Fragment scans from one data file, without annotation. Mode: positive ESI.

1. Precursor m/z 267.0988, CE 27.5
56.377:642 63.582:675 75.523:660 90.304:737 91.716:830 142.322:999 162.153:819 215.708:850 221.430:819 237.668:847

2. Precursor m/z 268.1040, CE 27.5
136.062:999 268.104:53

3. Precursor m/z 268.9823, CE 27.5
50.970:58 58.904:53 71.951:62 268.982:999

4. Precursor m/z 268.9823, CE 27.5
54.427:49 54.533:55 54.561:54 73.690:65 96.725:74 97.621:68 103.481:70 132.967:81 139.190:70 268.982:999

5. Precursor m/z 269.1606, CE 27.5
64.669:774 75.772:660 109.190:744 128.760:716 134.799:879 256.264:999 265.608:943

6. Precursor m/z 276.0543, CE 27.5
56.966:642 98.976:999 116.986:546 134.997:197 140.002:686 158.012:302 181.029:300 235.028:648 253.039:230 276.054:733

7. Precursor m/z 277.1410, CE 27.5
98.135:19 140.973:25 159.118:21 162.091:23 184.213:20 277.141:999

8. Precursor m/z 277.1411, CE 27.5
56.966:119 67.055:53 69.071:57 71.049:37 88.076:77 95.086:77 104.907:42 107.967:48 148.075:46 277.141:999

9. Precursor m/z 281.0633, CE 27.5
57.087:143 76.153:158 158.166:222 281.062:999

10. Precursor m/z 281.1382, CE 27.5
57.071:590 79.055:374 91.055:927 105.070:657 107.049:752 133.065:377 203.107:702 245.117:372 263.127:999 281.141:681

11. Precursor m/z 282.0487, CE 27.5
69.034:317 70.066:313 84.081:534 102.055:471 117.000:483 138.055:543 150.077:424 176.810:357 208.058:383 282.049:999

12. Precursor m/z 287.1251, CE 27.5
53.699:19 53.803:20 56.197:18 65.380:20 78.248:19 81.713:20 95.519:18 105.153:20 138.164:22 287.125:999

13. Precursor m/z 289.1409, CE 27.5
65.817:30 72.261:37 77.951:35 81.071:33 122.242:34 148.721:41 160.266:37 164.405:34 241.701:37 289.141:999

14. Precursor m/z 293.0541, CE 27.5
56.966:999 98.976:499 140.002:397 145.905:417 158.012:651 179.216:429 181.028:414 199.812:443

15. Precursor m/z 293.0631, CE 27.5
62.670:116 85.756:105 104.779:103 108.157:117 153.852:118 170.653:126 201.294:121 229.723:125 293.063:999

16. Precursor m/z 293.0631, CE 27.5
65.897:176 68.093:202 96.976:180 110.057:175 118.087:372 119.019:452 175.120:241 184.045:344 275.063:263 293.063:999

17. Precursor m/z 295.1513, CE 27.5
85.029:23 131.049:22 179.088:25 287.268:29 295.151:999

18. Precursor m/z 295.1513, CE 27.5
57.070:41 81.070:45 136.075:69 246.913:49 295.151:999

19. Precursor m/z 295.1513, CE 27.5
133.941:41 181.123:54 202.211:37 295.151:999

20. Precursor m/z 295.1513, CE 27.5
56.750:30 74.547:29 102.247:33 103.584:31 159.259:37 184.057:36 225.497:37 295.151:999

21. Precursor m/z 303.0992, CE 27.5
53.080:248 56.966:249 57.071:423 79.055:275 137.060:999 215.090:336 303.099:770

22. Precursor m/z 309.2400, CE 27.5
55.055:55 61.894:46 67.055:126 81.034:58 81.070:119 118.865:42 136.062:130 147.044:142 239.022:59 309.240:999

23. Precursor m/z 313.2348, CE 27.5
56.965:43 57.071:27 81.070:65 110.968:30 239.941:34 313.234:999

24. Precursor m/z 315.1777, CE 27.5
56.966:154 57.071:103 69.071:105 81.071:86 105.070:122 121.065:161 123.045:160 315.177:999

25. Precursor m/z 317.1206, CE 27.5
64.988:19 67.055:21 86.097:34 151.076:25 165.055:22 182.860:23 317.121:999

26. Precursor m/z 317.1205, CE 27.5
50.032:35 81.070:45 111.080:44 190.039:47 273.039:59 313.208:46 317.120:999

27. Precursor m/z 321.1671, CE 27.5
55.055:32 67.055:49 79.055:31 81.070:49 91.054:39 105.070:35 105.956:28 112.942:29 145.101:35 321.167:999

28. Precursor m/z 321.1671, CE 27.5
55.055:32 67.055:49 79.055:31 81.070:49 91.054:39 105.070:35 105.956:28 112.942:29 145.101:35 321.167:999

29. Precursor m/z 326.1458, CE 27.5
69.034:24 85.029:27 98.984:91 164.093:999 326.146:239

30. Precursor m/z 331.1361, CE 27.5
98.985:292 138.067:35 310.127:44 331.136:999

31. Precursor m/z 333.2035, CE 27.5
56.966:54 98.976:56 98.985:56 116.986:56 201.142:47 293.055:91 306.294:48 315.192:89 320.336:48 333.203:999

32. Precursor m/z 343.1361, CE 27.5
70.935:21 76.056:19 82.033:20 123.003:23 343.136:999

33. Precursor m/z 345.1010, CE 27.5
56.966:339 57.953:209 104.993:999 151.072:245 262.982:349

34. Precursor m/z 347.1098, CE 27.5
50.008:452 56.966:752 85.029:584 86.097:502 108.081:999 108.881:378 109.084:485 226.077:784

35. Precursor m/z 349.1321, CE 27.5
56.966:999 98.976:357 116.986:366 140.002:320 158.012:268 181.028:243 249.079:220 267.091:266 290.106:440 349.132:887

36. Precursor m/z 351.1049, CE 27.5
60.045:41 85.028:42 177.054:85 233.294:52 351.105:999

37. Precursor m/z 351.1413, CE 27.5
81.071:13 85.029:21 90.104:14 106.994:15 351.141:999

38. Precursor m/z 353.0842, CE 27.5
69.028:112 146.965:135 160.911:138 175.826:131 353.084:999

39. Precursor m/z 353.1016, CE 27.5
57.071:74 71.086:32 72.045:61 85.102:22 102.092:26 116.108:45 135.044:312 149.024:25 312.326:999 353.103:54

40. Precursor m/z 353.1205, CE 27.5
56.832:23 66.757:26 84.042:27 88.937:29 92.572:25 102.330:31 163.246:30 203.519:35 267.415:31 353.120:999

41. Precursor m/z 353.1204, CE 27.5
70.066:109 81.089:60 120.081:51 137.060:92 245.291:58 264.044:66 325.173:72 335.157:61 353.120:999

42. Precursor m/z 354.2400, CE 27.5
56.966:971 60.045:557 69.071:672 81.070:782 95.133:564 98.976:652 107.990:590 185.036:559 354.238:999

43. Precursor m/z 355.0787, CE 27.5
53.308:489 54.142:518 55.594:639 56.966:999 58.845:682 62.544:548 233.605:756 314.681:733

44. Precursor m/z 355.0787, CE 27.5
61.787:225 69.750:207 107.869:284 163.039:999 183.577:286 198.278:304

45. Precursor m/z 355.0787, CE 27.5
52.986:683 62.011:644 199.976:760 242.164:791 246.237:909 251.777:999 279.773:922 343.192:884

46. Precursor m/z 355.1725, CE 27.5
67.800:10 70.140:10 91.710:25 120.137:12 154.641:13 194.749:14 287.660:13 346.765:15 355.172:999

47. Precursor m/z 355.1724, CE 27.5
115.923:7 355.172:999

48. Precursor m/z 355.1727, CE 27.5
69.474:21 85.312:24 203.052:55 355.172:999

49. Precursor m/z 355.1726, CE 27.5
50.492:17 64.520:17 66.356:14 108.457:17 164.917:17 186.429:21 355.172:999

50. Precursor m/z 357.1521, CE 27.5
60.045:47 70.066:54 86.097:64 91.055:80 95.086:62 119.086:53 137.060:47 137.096:74 201.113:71 357.152:999

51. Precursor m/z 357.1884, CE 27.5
54.005:10 64.972:12 86.096:12 87.920:12 93.070:13 169.926:12 214.953:13 324.919:12 357.188:999

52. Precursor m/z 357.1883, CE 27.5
81.070:45 102.915:38 143.104:34 294.183:34 357.188:999

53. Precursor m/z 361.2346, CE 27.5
51.992:26 67.055:39 70.066:27 104.993:76 173.902:33 296.745:32 361.234:999

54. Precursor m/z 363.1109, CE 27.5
53.688:655 56.725:659 56.966:999 62.579:607 94.568:613 101.225:937 138.834:804 173.331:713 195.436:804 206.251:808

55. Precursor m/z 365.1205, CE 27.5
69.071:25 80.986:28 96.868:27 107.049:27 141.093:34 145.110:29 198.175:31 365.120:999

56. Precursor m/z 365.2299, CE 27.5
55.055:82 67.055:171 81.071:103 91.055:82 93.070:101 95.086:100 119.086:78 329.249:82 347.263:98 365.230:999

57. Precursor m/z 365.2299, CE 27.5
55.055:82 67.055:171 81.071:103 91.055:82 93.070:101 95.086:100 119.086:78 329.249:82 347.263:98 365.230:999

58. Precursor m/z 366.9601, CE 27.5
171.146:46 268.982:999 286.995:48 318.105:67 325.198:46

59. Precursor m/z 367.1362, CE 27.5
89.006:25 116.864:31 131.008:32 157.122:30 367.136:999

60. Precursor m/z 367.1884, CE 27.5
55.055:524 56.966:448 67.055:687 71.086:460 81.070:759 91.055:426 93.070:504 293.212:888 348.184:894 367.189:999

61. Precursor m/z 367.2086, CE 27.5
69.285:85 104.921:94 107.755:103 137.256:103 254.602:115 260.377:107 367.209:999

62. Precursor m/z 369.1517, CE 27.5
72.081:19 182.794:25 195.197:24 334.250:27 369.154:999

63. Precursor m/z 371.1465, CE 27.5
63.313:112 89.251:128 90.873:136 93.070:163 116.178:171 255.376:158 276.448:173 371.142:999

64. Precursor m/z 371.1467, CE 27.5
149.024:179 151.039:676 240.077:383 268.072:639 283.097:751 297.111:226 311.092:702 325.107:318 353.101:999 371.152:403

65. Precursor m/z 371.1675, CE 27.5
75.196:12 80.753:10 96.370:11 125.241:11 125.268:11 130.616:12 168.158:11 209.115:18 228.676:13 371.167:999

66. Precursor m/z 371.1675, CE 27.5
52.966:13 57.071:19 70.066:22 128.898:16 137.060:16 164.851:17 209.115:23 277.264:17 344.062:18 371.167:999

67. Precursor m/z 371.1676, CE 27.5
53.654:19 54.599:18 55.462:19 68.600:20 72.431:23 95.049:29 105.564:24 185.739:29 211.582:26 371.167:999

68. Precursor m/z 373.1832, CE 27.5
86.045:13 134.132:16 181.049:27 193.861:15 373.183:999

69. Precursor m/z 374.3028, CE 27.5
108.968:32 130.110:34 181.880:37 291.242:34 374.303:999

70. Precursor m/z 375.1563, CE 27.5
55.019:45 101.008:58 102.880:61 117.908:50 163.040:53 167.035:85 174.916:59 194.074:59 195.066:154 375.156:999

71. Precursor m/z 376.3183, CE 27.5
65.033:117 67.054:100 104.079:154 115.025:139 376.318:999

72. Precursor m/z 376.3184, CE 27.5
54.120:34 78.818:34 117.148:30 148.324:38 306.942:43 376.319:999

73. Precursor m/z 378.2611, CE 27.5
60.045:72 76.103:79 81.070:100 91.055:106 116.129:74 137.060:159 144.861:76 181.084:82 337.867:80 378.261:999

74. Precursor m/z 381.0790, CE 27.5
96.855:202 100.966:174 147.138:179 247.064:198 381.077:999

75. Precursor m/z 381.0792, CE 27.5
215.138:113 227.128:114 295.710:122 305.357:115 381.079:999

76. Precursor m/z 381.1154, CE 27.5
79.054:18 109.101:19 137.096:18 147.879:19 163.007:19 165.091:26 170.058:18 173.909:20 303.910:22 381.115:999

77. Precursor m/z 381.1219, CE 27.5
55.055:183 57.071:360 97.030:172 103.848:188 116.986:227 137.060:999 229.083:204 259.245:201 321.104:281 344.118:259

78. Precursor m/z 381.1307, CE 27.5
62.002:48 62.964:38 212.787:62 243.805:73 381.130:999

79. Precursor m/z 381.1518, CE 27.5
53.232:20 53.803:19 54.677:18 74.915:22 82.484:18 127.711:23 381.152:999

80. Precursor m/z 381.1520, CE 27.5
69.956:13 86.940:18 144.818:17 175.123:18 381.152:999

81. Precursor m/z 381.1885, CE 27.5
57.071:53 57.894:36 59.964:38 67.055:67 137.835:51 220.972:53 300.854:67 381.188:999

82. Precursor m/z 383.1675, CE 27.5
209.764:49 214.893:53 323.932:62 383.166:999

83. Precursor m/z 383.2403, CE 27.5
81.070:31 107.895:26 116.918:26 383.240:999

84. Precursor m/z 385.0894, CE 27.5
54.154:462 80.331:471 97.374:475 111.120:475 127.633:456 160.602:553 221.633:486 242.531:517 243.785:536 385.087:999

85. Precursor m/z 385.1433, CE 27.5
56.966:969 97.992:110 177.043:123 200.060:189 209.048:116 277.111:425 295.122:319 300.126:961 318.138:999 341.154:831

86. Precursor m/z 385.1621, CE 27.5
69.609:25 80.661:23 94.204:30 128.600:35 159.344:29 232.641:37 240.035:42 241.620:30 357.859:34 385.161:999

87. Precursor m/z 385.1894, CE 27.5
56.966:335 107.051:205 135.044:785 152.041:204 205.864:182 277.904:202 289.201:209 295.138:239 349.170:368 385.190:999

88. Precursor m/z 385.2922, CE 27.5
91.055:16 143.091:18 218.892:20 308.210:23 385.292:999

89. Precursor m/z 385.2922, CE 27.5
60.646:23 62.381:24 62.559:29 81.327:24 85.096:24 85.298:26 86.523:30 109.812:24 111.206:24 385.292:999

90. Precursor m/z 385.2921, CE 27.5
74.540:20 78.158:20 79.790:19 81.071:19 84.767:22 87.574:21 91.666:20 190.799:29 276.504:23 385.292:999

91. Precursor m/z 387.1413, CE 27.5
50.961:53 69.034:64 85.029:87 88.103:62 99.045:105 137.060:132 151.076:94 188.904:64 270.895:70 387.141:999

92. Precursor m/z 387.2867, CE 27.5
137.059:75 140.141:53 229.982:57 368.188:56 387.287:999

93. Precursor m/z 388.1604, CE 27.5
57.071:242 91.055:139 117.070:225 145.065:251 165.051:165 201.127:123 229.122:129 347.134:204 365.146:128 388.160:999

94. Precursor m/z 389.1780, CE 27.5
82.965:14 123.011:16 204.028:16 227.127:19 246.843:16 262.995:17 319.869:16 366.167:17 379.032:16 389.178:999

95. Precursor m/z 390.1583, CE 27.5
56.966:433 98.976:741 116.986:829 134.997:355 140.002:724 158.013:832 181.028:999 349.132:346 367.145:282 390.158:970

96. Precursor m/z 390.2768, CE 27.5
56.238:304 91.711:683 98.868:318 117.826:290 146.765:298 157.391:304 390.276:999

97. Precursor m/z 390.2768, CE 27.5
56.238:304 91.711:683 98.868:318 117.826:290 146.765:298 157.391:304 390.276:999

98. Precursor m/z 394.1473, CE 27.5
86.097:52 91.858:39 126.089:42 212.194:48 232.094:92 300.904:52 349.058:43 389.003:47 389.252:51 394.147:999

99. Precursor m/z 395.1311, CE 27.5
72.082:42 91.055:58 118.982:52 120.947:44 150.815:47 217.049:46 224.960:48 395.131:999

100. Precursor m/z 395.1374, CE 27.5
57.071:999 57.512:409 58.532:414 60.749:433 86.196:408 90.743:501 99.602:394 133.768:445

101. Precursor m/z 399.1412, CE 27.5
96.056:95 137.060:121 156.875:113 229.123:117 399.139:999

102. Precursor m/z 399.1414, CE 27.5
50.092:19 67.768:17 67.776:17 76.740:20 132.721:20 136.179:21 161.254:20 222.028:22 290.484:26 399.141:999

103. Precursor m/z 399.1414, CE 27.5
69.034:28 70.066:81 86.097:62 139.092:27 202.060:88 229.156:35 367.295:35 399.141:999

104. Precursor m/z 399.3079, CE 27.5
52.997:15 53.928:16 108.845:19 166.053:22 369.246:21 381.206:21 399.308:999

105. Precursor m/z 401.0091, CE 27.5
98.976:994 116.986:945 134.997:606 140.002:992 158.012:612 181.028:909 277.010:433 282.014:999 300.024:763 323.041:993

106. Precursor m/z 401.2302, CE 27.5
63.034:199 81.070:347 147.177:264 401.230:999

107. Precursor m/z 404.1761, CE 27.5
62.061:999 70.066:23 84.081:23

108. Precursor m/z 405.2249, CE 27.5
67.055:63 69.882:24 81.070:93 91.055:41 93.071:59 95.086:39 121.101:33 135.117:40 405.224:999

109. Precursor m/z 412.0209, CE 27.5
177.009:999 200.025:612 205.005:506 219.020:799 231.020:330 254.036:574 322.025:400 370.009:420 393.026:346 412.022:725

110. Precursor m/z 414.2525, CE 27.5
56.966:377 281.180:105 293.179:92 311.189:999 329.199:205 352.216:482 354.231:203 372.242:156 395.257:235 414.253:435

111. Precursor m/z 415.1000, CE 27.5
64.020:203 66.910:243 91.114:192 212.033:337 242.153:273 289.821:313 372.811:265 389.724:263 415.100:999

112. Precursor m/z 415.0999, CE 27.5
70.066:295 74.022:223 80.941:236 132.102:279 172.173:251 261.244:273 333.705:317 415.098:999

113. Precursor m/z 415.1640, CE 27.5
98.976:872 116.986:475 140.002:609 158.012:286 158.996:467 177.007:338 181.028:264 200.023:999 219.017:256 260.044:246

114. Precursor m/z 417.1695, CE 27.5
67.055:326 81.066:338 81.070:500 105.071:352 283.935:369 376.195:587 376.319:650 417.170:999

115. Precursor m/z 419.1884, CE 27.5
56.019:16 71.086:20 84.045:20 85.029:35 95.117:17 107.086:30 278.924:25 419.188:999

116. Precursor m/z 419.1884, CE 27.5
56.019:16 71.086:20 84.045:20 85.029:35 95.117:17 107.086:30 278.924:25 419.188:999

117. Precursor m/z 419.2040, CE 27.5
101.884:14 140.921:13 161.991:15 288.881:14 290.999:16 295.691:15 351.195:20 419.203:999

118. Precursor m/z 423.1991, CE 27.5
57.070:20 84.081:34 166.886:27 423.199:999

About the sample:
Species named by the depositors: Ginkgo biloba
Instrument: Q Exactive
Title: Reference metabolome of Ginkgo biloba, several tissues, redundant spectra removed
